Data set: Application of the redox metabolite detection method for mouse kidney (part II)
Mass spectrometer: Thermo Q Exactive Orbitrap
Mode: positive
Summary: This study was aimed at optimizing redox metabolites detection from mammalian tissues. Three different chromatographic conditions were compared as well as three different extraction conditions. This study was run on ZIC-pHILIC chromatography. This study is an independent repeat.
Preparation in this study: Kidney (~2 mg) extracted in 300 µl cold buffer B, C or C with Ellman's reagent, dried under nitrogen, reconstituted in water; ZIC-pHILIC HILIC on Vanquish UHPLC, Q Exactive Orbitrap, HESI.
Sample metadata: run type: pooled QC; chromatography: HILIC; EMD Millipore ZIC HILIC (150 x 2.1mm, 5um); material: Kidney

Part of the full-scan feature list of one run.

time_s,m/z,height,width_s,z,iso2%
7,220.199,5.0e4,96,-,-
8,378.358,5.6e4,27,-,-
8,220.178,4.7e4,9,-,-
10,128.143,7.1e4,25,-,-
10,364.342,5.7e4,21,-,-
10,934.873,5.4e4,9,-,-
11,204.056,4.6e4,6,-,-
11,422.338,4.3e4,12,-,-
13,811.757,6.6e4,93,-,-
13,212.165,3.6e4,10,-,-
14,238.180,4.5e4,16,-,-
16,177.045,1.7e5,33,-,-
16,122.096,4.6e4,13,-,-
22,835.758,6.1e4,82,-,-
22,221.074,4.9e4,27,-,-
22,203.143,4.3e4,16,-,-
23,780.708,6.3e4,30,-,-
23,358.234,5.9e4,37,-,-
23,326.147,5.4e4,18,-,-
23,839.789,5.2e4,84,-,-
23,403.305,5.0e4,48,-,-
23,172.097,4.9e4,16,-,-
23,934.873,4.9e4,10,-,-
23,181.122,4.6e4,15,-,-
23,159.100,4.6e4,15,-,-
23,256.175,4.5e4,43,-,-
23,300.169,4.4e4,24,-,-
23,142.086,3.9e4,12,-,-
25,240.180,6.8e4,16,-,-
25,290.884,6.5e4,94,-,-
25,202.144,4.3e4,30,-,-
26,346.311,4.9e4,57,-,-
26,260.149,3.7e4,9,-,-
28,286.212,6.4e4,91,-,-
28,847.757,5.0e4,40,-,-
28,336.105,4.6e4,46,-,-
29,74.060,4.8e4,21,-,-
29,292.284,4.0e4,12,-,-
31,354.124,5.6e4,84,-,-
31,186.185,5.1e4,40,-,-
31,872.768,4.5e4,19,-,-
34,863.789,6.2e4,82,-,-
34,759.222,5.2e4,13,-,-
34,235.154,4.2e4,16,-,-
34,404.255,3.5e4,18,-,-
35,428.276,4.2e4,18,-,-
35,133.086,3.7e4,10,-,-
37,260.907,4.7e4,22,-,-
37,448.351,3.5e4,16,-,-
38,146.926,4.8e4,19,-,-
40,417.040,6.1e4,82,-,-
40,183.102,5.4e4,96,-,-
40,251.047,3.9e4,25,-,-
40,294.264,3.6e4,12,-,-
41,147.080,5.2e4,6,-,-
41,334.338,5.2e4,67,-,-
41,212.165,5.1e4,75,-,-
43,74.080,1.6e5,15,-,-
43,480.234,5.3e4,94,-,-
43,237.225,4.6e4,30,-,-
43,806.722,4.4e4,12,-,-
43,449.294,4.1e4,30,-,-
43,127.087,4.1e4,16,-,-
43,170.118,3.6e4,7,-,-
43,200.201,3.5e4,19,-,-
44,934.873,5.0e4,13,-,-
44,322.910,4.8e4,30,-,-
44,476.199,4.6e4,15,-,-
44,230.175,4.4e4,79,-,-
44,210.170,4.1e4,22,-,-
44,337.144,3.8e4,12,-,-
46,221.074,4.7e4,57,-,-
46,338.884,3.9e4,19,-,-
46,272.258,3.4e4,16,-,-
47,198.113,5.9e4,72,-,-
47,138.091,4.6e4,10,-,-
47,116.071,4.3e4,40,-,-
47,174.112,3.8e4,6,-,-
49,326.147,4.3e4,31,-,-
49,872.769,4.2e4,19,-,-
49,133.086,4.2e4,19,-,-
50,444.309,4.7e4,54,-,-
50,364.342,4.6e4,51,-,-
52,260.149,5.5e4,7,-,-
52,266.914,5.3e4,94,-,-
52,262.165,4.5e4,87,-,-
52,235.154,4.1e4,16,-,-
52,759.222,3.9e4,19,-,-
52,306.264,3.7e4,9,-,-
53,550.218,5.0e4,76,-,-
53,447.397,5.0e4,36,-,-
53,169.086,4.7e4,64,-,-
53,468.390,4.4e4,40,-,-
53,124.097,4.0e4,13,-,-
53,177.055,4.0e4,15,-,-
53,130.164,4.0e4,10,-,-
55,891.820,4.6e4,19,-,-
55,165.091,4.3e4,63,-,-
55,215.164,3.8e4,24,-,-
56,193.122,4.2e4,13,-,-
